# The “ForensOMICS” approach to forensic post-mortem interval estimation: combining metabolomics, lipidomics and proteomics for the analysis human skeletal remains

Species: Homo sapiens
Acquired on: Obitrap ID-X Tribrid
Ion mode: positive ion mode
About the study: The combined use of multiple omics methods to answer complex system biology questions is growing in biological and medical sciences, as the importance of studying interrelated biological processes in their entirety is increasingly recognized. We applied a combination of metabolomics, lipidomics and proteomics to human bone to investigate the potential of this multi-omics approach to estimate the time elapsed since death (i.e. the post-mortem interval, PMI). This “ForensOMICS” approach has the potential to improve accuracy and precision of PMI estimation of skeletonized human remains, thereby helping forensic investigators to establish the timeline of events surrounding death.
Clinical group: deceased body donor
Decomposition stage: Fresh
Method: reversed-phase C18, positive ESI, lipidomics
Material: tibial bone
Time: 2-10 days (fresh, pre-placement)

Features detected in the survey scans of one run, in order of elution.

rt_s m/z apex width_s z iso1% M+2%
437 682.5992 4.4e6 9 1 46 14
438 654.5681 2.8e6 10 1 46 -
442 734.5708 9.2e7 5 1 44 12
442 756.5505 2.9e6 5 1 45 14
444 538.5205 3.2e6 5 1 50 -
446 760.5862 1.0e8 6 1 47 11
446 731.6076 4.9e7 6 1 47 12
446 782.5681 4.6e6 6 1 58 19
446 753.5895 3.4e6 5 1 49 -
447 810.6017 6.9e6 5 1 50 13
452 757.6231 4.0e6 4 1 49 -
457 1080.7992 3.8e6 3 1 58 21
457 809.6538 3.1e6 4 - - -
457 786.6022 2.8e7 5 1 53 17
457 1124.8255 4.1e6 3 1 68 21
457 1168.8513 3.7e6 3 1 67 28
457 992.7457 3.6e6 4 1 68 -
457 966.7957 3.3e6 19 1 49 -
457 949.7186 2.6e6 5 - - -
458 726.5892 5.9e6 5 1 44 29
458 1036.7728 4.0e6 3 1 70 21
458 904.6934 3.7e6 4 1 54 -
458 944.7556 3.5e6 18 1 71 -
465 560.5026 6.7e6 5 1 42 7
465 520.5104 3.2e7 5 1 38 7
466 538.5208 4.3e7 5 1 38 7
466 733.6237 8.6e6 5 1 47 11
466 726.5896 6.6e6 7 1 47 -
466 938.7651 4.6e6 19 - - -
466 594.5106 4.4e6 4 1 36 16
466 965.7859 3.5e6 14 - - -
466 754.6194 3.4e6 6 - - -
466 868.7241 3.1e6 10 1 49 -
466 910.7349 3.0e6 18 1 59 -
467 566.4791 2.6e6 4 1 40 19
468 608.5265 5.6e6 6 1 39 12
468 796.6308 4.0e6 7 1 51 -
470 752.6049 6.3e6 7 1 51 -
470 780.6361 3.0e6 7 1 45 -
472 822.6464 2.9e6 8 1 46 -
472 964.7822 5.6e6 14 - - -
472 948.7866 5.6e6 10 1 64 -
472 922.7704 4.9e6 14 1 54 -
473 936.7509 5.4e6 24 1 63 -
477 720.5916 5.1e6 6 1 41 17
477 663.4554 2.6e8 5 1 46 12
477 680.4816 1.7e8 6 1 48 12
477 708.5131 1.4e8 8 1 49 12
477 685.4369 1.2e7 7 1 48 15
477 532.4409 5.0e6 5 1 36 -
477 634.5421 4.7e6 8 1 43 12
477 736.5447 4.1e6 8 1 57 14
477 810.6468 3.8e6 8 1 52 -
477 778.6206 2.5e6 8 1 49 -
478 515.4144 4.8e6 5 1 38 -
479 746.6076 5.6e6 7 1 55 16
481 560.4720 3.5e6 6 1 28 -
481 698.5582 5.7e6 5 1 40 19
482 798.6471 3.0e6 8 1 46 -
484 540.5365 3.1e6 5 1 42 -
485 946.7717 1.1e7 19 1 67 -
485 974.8024 6.3e6 15 1 57 -
485 894.7397 5.3e6 9 - - -
485 962.7669 4.4e6 18 1 67 -
485 724.5739 4.2e6 5 1 49 -
485 990.7983 3.1e6 8 1 68 -
485 824.6624 2.9e6 10 1 58 -
485 826.6772 2.6e6 7 - - -
485 892.7245 3.7e6 16 - - -
485 951.7274 2.9e6 20 - - -
491 925.7111 3.6e6 17 - - -
491 941.7852 2.5e6 14 - - -
492 762.6023 1.4e7 5 1 47 14
492 912.7504 5.4e6 11 1 63 21
492 944.7562 4.4e6 25 - - -
492 972.7871 3.3e6 12 1 68 -
492 710.5948 3.2e6 10 - - -
492 738.6256 3.1e6 12 1 54 17
492 968.7399 2.8e6 5 - - -
493 768.6360 3.7e6 4 1 53 18
493 736.6104 3.4e6 11 - - -
493 764.6416 2.8e6 11 1 60 -
493 796.6664 2.7e6 7 - - -
493 726.5891 2.6e6 4 1 43 -
494 550.6301 7.4e6 6 1 51 9
494 752.6045 3.2e6 7 1 49 -
496 794.6514 4.0e6 18 1 51 -
497 788.6177 2.6e7 6 1 50 14
497 822.6824 2.7e6 15 1 57 -
497 820.6668 3.7e6 11 1 57 -
497 792.6363 3.1e6 6 1 63 -
498 759.6392 2.4e7 5 1 48 13
501 833.6509 2.7e6 5 1 49 -
501 811.6702 3.8e7 6 1 55 16
501 728.6040 4.9e6 5 1 56 13
501 818.6516 2.9e6 10 1 47 -
502 740.6053 6.2e6 5 1 45 -
502 945.7584 2.7e6 25 - - -
503 785.6547 1.9e7 6 1 54 15
503 938.7663 1.3e7 19 1 56 -
503 964.7827 1.1e7 15 1 60 -
503 824.6622 1.0e7 5 1 50 -
503 836.6620 6.7e6 5 1 47 -
503 992.8138 4.1e6 15 1 72 -
503 969.7400 4.0e6 8 1 54 -
503 943.7232 3.5e6 28 - - -
503 968.7404 2.9e6 5 - - -
504 766.6208 7.4e6 7 1 48 -
506 584.5264 3.7e6 6 1 36 -
506 589.4818 2.6e6 6 1 39 -
507 575.5050 3.8e6 9 1 39 -
509 610.5421 1.6e7 9 1 43 11
509 728.6048 7.2e6 5 1 46 12
509 615.4964 4.5e6 8 - - -
509 742.6214 3.4e6 5 1 45 -
511 726.6263 8.5e6 5 1 47 10
511 976.8180 5.9e6 19 1 56 -
511 992.7467 4.6e6 11 - - -
512 754.6208 3.4e7 5 1 48 16
513 752.6414 9.1e6 6 1 54 -
513 759.5762 4.5e6 5 1 49 19
513 768.6360 4.2e6 6 - - -
513 792.6363 3.6e6 6 1 61 -
513 862.6776 3.2e6 8 1 59 -
513 954.7541 2.7e6 32 - - -
514 780.6363 4.2e7 6 1 50 -
514 808.6672 1.2e7 7 1 47 -
514 853.7297 5.6e6 13 1 59 -
514 785.5917 5.2e6 5 1 58 -
514 850.6774 5.0e6 6 1 59 -
516 879.7468 6.6e6 20 1 52 -
516 566.5520 5.9e6 5 1 45 -
516 601.5206 4.1e6 6 1 41 -
516 826.6766 3.7e6 6 1 46 17
516 916.7248 3.0e6 18 - - -
516 890.7087 3.0e6 8 - - -
516 548.5415 2.9e6 5 1 51 -
516 636.5578 3.4e7 5 1 42 11
516 664.5892 2.9e6 5 1 48 -
517 641.5131 3.9e6 5 1 49 -
518 799.6705 8.6e6 5 1 53 13
519 870.7364 3.4e6 8 1 49 -
519 913.7525 2.5e6 14 - - -
520 838.6780 1.2e7 6 1 59 26
521 901.7127 3.5e6 8 - - -
522 922.7713 2.9e7 19 1 61 -
522 948.7871 2.2e7 24 1 55 -
522 896.7555 1.9e7 7 1 59 17
522 920.7560 1.7e7 24 1 63 -
522 806.6521 1.6e7 5 1 50 -
522 940.7820 1.5e7 10 1 59 18
522 864.6937 9.0e6 6 1 56 -
522 894.7399 8.5e6 28 1 79 -
522 966.7969 7.6e6 43 - - -
522 968.8120 7.0e6 10 1 56 20
522 773.6550 6.9e6 4 1 47 -
522 947.7752 6.7e6 22 - - -
522 974.8029 5.2e6 21 1 61 -
522 834.6834 4.2e6 7 1 71 -
522 1080.7998 4.2e6 11 - - -
522 869.7250 4.1e6 10 - - -
522 892.7243 4.1e6 26 - - -
522 937.7515 4.1e6 55 - - -
522 953.7436 3.8e6 28 - - -
522 910.7310 3.7e6 12 - - -
522 814.5777 3.4e6 17 - - -
522 958.8078 3.1e6 17 1 71 -
522 1008.7421 2.6e6 10 - - -
522 927.7275 5.6e6 24 1 51 -
522 994.8291 2.9e6 13 - - -
524 712.5740 2.7e6 10 - - -
524 967.8014 4.4e6 18 - - -
525 750.6261 3.3e6 11 - - -
525 770.6507 2.5e6 7 - - -
525 726.5896 1.2e7 5 1 51 27
526 796.6673 1.1e7 6 1 51 20
526 825.7016 3.4e6 5 - - -
528 752.6048 7.6e6 5 1 55 -
528 754.6200 1.0e7 6 1 49 -
529 820.6675 1.0e7 5 1 47 -
531 846.6828 4.9e6 4 1 71 -
532 712.6102 2.8e6 11 1 47 -
534 563.0700 2.6e6 7 - - -
535 738.6261 1.4e7 10 1 51 27
535 766.6556 9.8e6 9 1 45 -
535 764.6415 1.8e7 12 1 49 -
535 792.6721 9.8e6 12 1 52 12
535 822.6822 8.6e6 15 1 60 -
535 851.7168 3.9e6 17 - - -
538 820.6672 8.0e6 5 1 59 -
538 835.6679 6.3e6 5 1 48 14
538 813.6858 1.3e8 5 1 54 15
538 848.6978 1.2e7 8 1 62 -
538 850.7127 8.3e6 19 - - -
539 846.6827 4.3e6 6 1 73 -
540 876.7290 9.9e6 15 - - -
540 874.7142 6.8e6 13 1 53 -
540 910.7722 2.6e6 7 1 54 -
540 903.7473 4.3e6 20 - - -
540 809.6533 3.8e6 4 1 44 21
